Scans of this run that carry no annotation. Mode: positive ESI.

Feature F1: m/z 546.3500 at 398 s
++++ over 50%: m/z 529.3945, 528.3848, 184.0787
+++ 20 to 50%: m/z 527.3719, 185.0970
++ 5 to 20%: m/z 186.0900
+ up to 5%: m/z 526.4172

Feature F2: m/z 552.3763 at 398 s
++++ over 50%: m/z 414.3279, 104.1069
+++ 20 to 50%: m/z 493.2622, 492.2603, 163.0157
++ 5 to 20%: m/z 413.3239, 337.2701, 334.1743, 240.0997, 184.0735, 181.0260, 164.0196, 124.9998, 105.1106

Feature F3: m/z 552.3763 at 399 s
++++ over 50%: m/z 494.3345, 414.3532
+++ 20 to 50%: m/z 493.3427
++ 5 to 20%: m/z 535.5305, 534.6239, 522.3925, 492.2766, 413.4317, 334.2138
+ up to 5%: m/z 543.7555, 533.7826, 491.5262

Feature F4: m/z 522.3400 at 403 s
++++ over 50%: m/z 504.3162, 184.0284
+++ 20 to 50%: m/z 186.0257, 185.0175
++ 5 to 20%: m/z 503.5406
+ up to 5%: m/z 502.3087, 485.3611

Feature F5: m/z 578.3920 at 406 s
++++ over 50%: m/z 520.3495
+++ 20 to 50%: m/z 560.4678
++ 5 to 20%: m/z 561.5508, 559.4825
+ up to 5%: m/z 534.3676

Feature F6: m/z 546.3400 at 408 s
++++ over 50%: m/z 184.0732
+++ 20 to 50%: m/z 186.0777, 185.0768, 104.1067
++ 5 to 20%: m/z 546.3455, 528.3353, 105.1100

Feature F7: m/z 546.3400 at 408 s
++++ over 50%: m/z 528.3513, 527.3789
+++ 20 to 50%: m/z 184.0561
++ 5 to 20%: m/z 529.3553, 526.4072, 185.0905
+ up to 5%: m/z 186.0369

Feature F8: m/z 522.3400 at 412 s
++++ over 50%: m/z 184.0733
+++ 20 to 50%: m/z 522.3458, 186.0777, 185.0770, 104.1068
++ 5 to 20%: m/z 504.3357, 105.1101

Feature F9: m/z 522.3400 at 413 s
++++ over 50%: m/z 504.3174
+++ 20 to 50%: m/z 503.3642, 184.0248
++ 5 to 20%: m/z 186.0136, 185.0130
+ up to 5%: m/z 502.3294

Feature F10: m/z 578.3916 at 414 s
++++ over 50%: m/z 520.3405, 184.0733, 104.1068
++ 5 to 20%: m/z 537.7723, 502.3320, 454.8240, 298.2171, 196.1293, 161.0461, 135.0122, 102.1362, 101.0722

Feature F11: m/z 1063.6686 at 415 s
++++ over 50%: m/z 184.0733, 104.1068
+++ 20 to 50%: m/z 544.3388, 520.3396
++ 5 to 20%: m/z 543.3243, 526.3291, 502.3292, 485.2539, 484.2513, 483.2485
+ up to 5%: m/z 542.3212, 124.9997

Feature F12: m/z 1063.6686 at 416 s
++++ over 50%: m/z 544.2938, 520.2848
+++ 20 to 50%: m/z 647.3835, 623.3854, 543.2786
++ 5 to 20%: m/z 558.3871, 542.2865, 534.2725, 526.2669, 502.2869, 484.2784, 483.2178

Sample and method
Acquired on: LTQ Velos ETD
Run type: pooled QC
Method: LC-MS/MS lipidomics positive mode
Dataset: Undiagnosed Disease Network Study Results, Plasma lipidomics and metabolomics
